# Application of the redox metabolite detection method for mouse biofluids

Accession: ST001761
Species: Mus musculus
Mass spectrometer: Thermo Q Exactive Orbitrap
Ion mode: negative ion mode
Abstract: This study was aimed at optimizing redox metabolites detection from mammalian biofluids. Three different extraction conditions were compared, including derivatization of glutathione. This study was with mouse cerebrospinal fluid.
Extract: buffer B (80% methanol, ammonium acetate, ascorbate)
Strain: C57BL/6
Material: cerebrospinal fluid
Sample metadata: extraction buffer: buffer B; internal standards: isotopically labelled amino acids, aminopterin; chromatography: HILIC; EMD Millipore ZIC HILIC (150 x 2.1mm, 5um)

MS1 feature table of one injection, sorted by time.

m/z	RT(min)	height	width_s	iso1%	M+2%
173.082	4.81	2.7e4	75	-	-
223.134	4.81	2.1e4	10	-	-
165.997	4.81	2.0e4	6	-	-
188.093	4.81	1.6e4	8	-	-
270.252	4.83	3.9e4	45	-	-
153.031	4.83	1.8e4	20	-	-
163.077	4.83	1.6e4	11	-	-
125.036	4.83	1.6e4	11	-	-
316.068	4.86	2.6e4	26	-	-
167.046	4.86	1.9e4	17	-	-
319.899	4.86	1.7e4	32	-	-
305.037	4.86	1.6e4	21	-	-
306.058	4.88	5.1e4	15	-	-
211.025	4.88	6.3e4	24	-	-
243.062	4.88	5.6e4	14	-	-
173.096	4.88	4.9e4	20	-	-
265.044	4.88	4.3e4	12	-	-
210.002	4.88	3.2e4	20	-	-
210.041	4.88	2.7e4	21	-	-
80.012	4.88	2.3e4	11	-	-
170.997	4.88	2.2e4	9	-	-
271.977	4.88	1.7e4	6	-	-
158.046	4.88	1.6e4	20	-	-
113.097	4.88	1.5e4	29	-	-
124.004	4.91	7.0e4	8	-	-
244.046	4.91	3.5e4	19	-	-
155.072	4.91	3.3e4	24	-	-
169.087	4.91	3.2e4	17	-	-
156.075	4.91	2.4e4	12	-	-
105.056	4.91	2.1e4	47	-	-
221.155	4.91	1.9e4	24	-	-
96.970	4.91	1.8e4	44	-	-
254.906	4.91	1.7e4	5	-	-
295.207	4.91	1.6e4	5	-	-
166.023	4.93	2.2e4	32	-	-
142.051	4.93	2.1e4	12	-	-
293.051	4.93	1.7e4	9	-	-
159.041	4.93	1.7e4	14	-	-
259.076	4.93	1.5e4	15	-	-
315.084	4.93	1.5e4	5	-	-
123.009	4.96	2.3e4	59	-	-
137.036	4.98	7.5e4	36	-	-
250.057	4.98	6.3e4	21	-	-
298.047	4.98	3.7e4	6	-	-
199.134	4.98	2.7e4	18	-	-
94.984	4.98	2.5e4	20	-	-
187.061	4.98	2.3e4	27	-	-
223.077	4.98	2.3e4	15	-	-
168.013	4.98	1.9e4	6	-	-
145.087	4.98	1.8e4	29	-	-
293.143	4.98	1.7e4	5	-	-
313.079	4.98	1.6e4	9	-	-
206.163	4.98	1.5e4	12	-	-
373.042	5.01	7.7e4	22	-	-
444.090	5.01	4.4e4	8	26	-
232.925	5.01	4.4e4	5	-	-
116.035	5.01	4.2e4	54	-	-
244.985	5.01	3.7e4	5	-	-
236.096	5.01	2.6e4	6	-	-
236.105	5.01	2.4e4	20	-	-
231.032	5.01	2.3e4	4	-	-
180.989	5.01	2.2e4	11	-	-
282.911	5.01	1.7e4	14	-	-
299.913	5.01	1.6e4	3	-	-
291.160	5.01	1.6e4	12	-	-
107.934	5.01	1.5e4	6	-	-
160.062	5.03	4.4e4	21	-	-
89.021	5.03	3.0e4	6	-	-
299.044	5.03	2.3e4	14	-	-
167.058	5.03	2.0e4	9	-	-
85.004	5.03	1.6e4	18	-	-
89.021	5.06	6.7e4	9	-	-
134.047	5.06	4.9e4	41	-	-
238.128	5.06	2.7e4	9	-	-
221.118	5.06	1.8e4	8	-	-
374.045	5.06	1.8e4	14	-	-
212.075	5.06	1.5e4	30	-	-
341.115	5.06	1.5e4	32	-	-
350.110	5.08	2.5e4	29	-	-
247.170	5.08	1.6e4	14	-	-
197.097	5.08	1.5e4	9	-	-
245.078	5.10	2.1e4	19	-	-
161.981	5.11	6.1e4	24	-	-
139.999	5.11	2.5e4	17	-	-
89.047	5.11	1.8e4	8	-	-
295.264	5.11	1.7e4	6	-	-
192.103	5.11	1.7e4	17	-	-
191.108	5.11	1.7e4	12	-	-
259.955	5.11	1.5e4	8	-	-
227.129	5.13	1.7e4	9	-	-
221.012	5.13	7.1e4	6	-	-
373.986	5.13	5.7e4	18	-	-
401.048	5.13	5.2e4	17	17	-
141.007	5.13	4.7e4	27	-	-
222.002	5.13	4.5e4	20	-	-
298.156	5.13	3.2e4	7	-	-
294.135	5.13	2.8e4	3	-	-
123.020	5.13	2.3e4	26	-	-
166.066	5.13	2.2e4	15	-	-
144.030	5.13	2.1e4	15	-	-
